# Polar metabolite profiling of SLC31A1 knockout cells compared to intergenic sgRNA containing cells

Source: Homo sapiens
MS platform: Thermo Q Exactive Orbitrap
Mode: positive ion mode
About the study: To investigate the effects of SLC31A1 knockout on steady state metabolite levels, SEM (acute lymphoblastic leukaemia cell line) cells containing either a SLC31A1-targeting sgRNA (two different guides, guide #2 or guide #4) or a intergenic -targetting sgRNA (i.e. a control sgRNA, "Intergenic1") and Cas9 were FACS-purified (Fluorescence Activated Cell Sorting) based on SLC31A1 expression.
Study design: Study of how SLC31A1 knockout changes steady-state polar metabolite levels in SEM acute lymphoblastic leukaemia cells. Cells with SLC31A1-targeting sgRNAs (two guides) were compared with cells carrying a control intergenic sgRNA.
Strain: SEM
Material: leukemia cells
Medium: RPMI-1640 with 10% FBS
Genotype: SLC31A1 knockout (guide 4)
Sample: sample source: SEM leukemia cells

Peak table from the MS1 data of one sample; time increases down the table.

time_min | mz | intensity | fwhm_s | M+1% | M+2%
5.39 | 193.061 | 2.4e5 | 15 | - | -
5.39 | 242.102 | 2.2e5 | 18 | - | -
5.41 | 241.082 | 2.3e6 | 8 | 9 | -
5.41 | 190.071 | 1.4e6 | 23 | - | -
5.41 | 198.076 | 1.4e6 | 13 | - | -
5.41 | 172.097 | 1.2e6 | 8 | - | -
5.41 | 103.039 | 1.2e6 | 38 | - | -
5.41 | 273.060 | 1.0e6 | 7 | 17 | -
5.41 | 256.082 | 8.3e5 | 30 | - | -
5.41 | 345.087 | 7.3e5 | 11 | - | -
5.41 | 195.076 | 6.6e5 | 8 | - | -
5.41 | 260.076 | 6.1e5 | 11 | - | -
5.41 | 320.097 | 5.7e5 | 10 | - | -
5.41 | 209.092 | 5.6e5 | 23 | - | -
5.41 | 200.092 | 5.2e5 | 21 | - | -
5.41 | 313.103 | 4.3e5 | 8 | - | -
5.41 | 344.097 | 4.0e5 | 30 | - | -
5.41 | 238.071 | 3.7e5 | 18 | - | -
5.41 | 358.141 | 3.5e5 | 8 | - | -
5.41 | 222.076 | 3.3e5 | 7 | - | -
5.41 | 303.071 | 3.3e5 | 8 | - | -
5.41 | 277.066 | 3.1e5 | 9 | - | -
5.41 | 152.034 | 2.9e5 | 33 | - | -
5.41 | 223.071 | 2.8e5 | 17 | - | -
5.41 | 135.055 | 2.8e5 | 7 | - | -
5.41 | 181.050 | 2.8e5 | 15 | - | -
5.41 | 350.108 | 2.6e5 | 9 | - | -
5.41 | 283.092 | 2.5e5 | 17 | - | -
5.41 | 343.113 | 2.3e5 | 14 | - | -
5.41 | 215.066 | 2.3e5 | 13 | - | -
5.41 | 257.065 | 2.2e5 | 15 | - | -
5.43 | 188.092 | 2.1e6 | 21 | 15 | -
5.43 | 276.144 | 1.9e6 | 10 | 14 | -
5.43 | 142.050 | 1.8e6 | 55 | - | -
5.43 | 102.055 | 1.2e6 | 14 | - | -
5.43 | 240.086 | 1.2e6 | 9 | 13 | 19
5.43 | 132.065 | 7.5e5 | 10 | - | -
5.43 | 108.068 | 5.0e5 | 14 | - | -
5.43 | 237.087 | 3.9e5 | 16 | - | -
5.43 | 248.076 | 3.1e5 | 15 | - | -
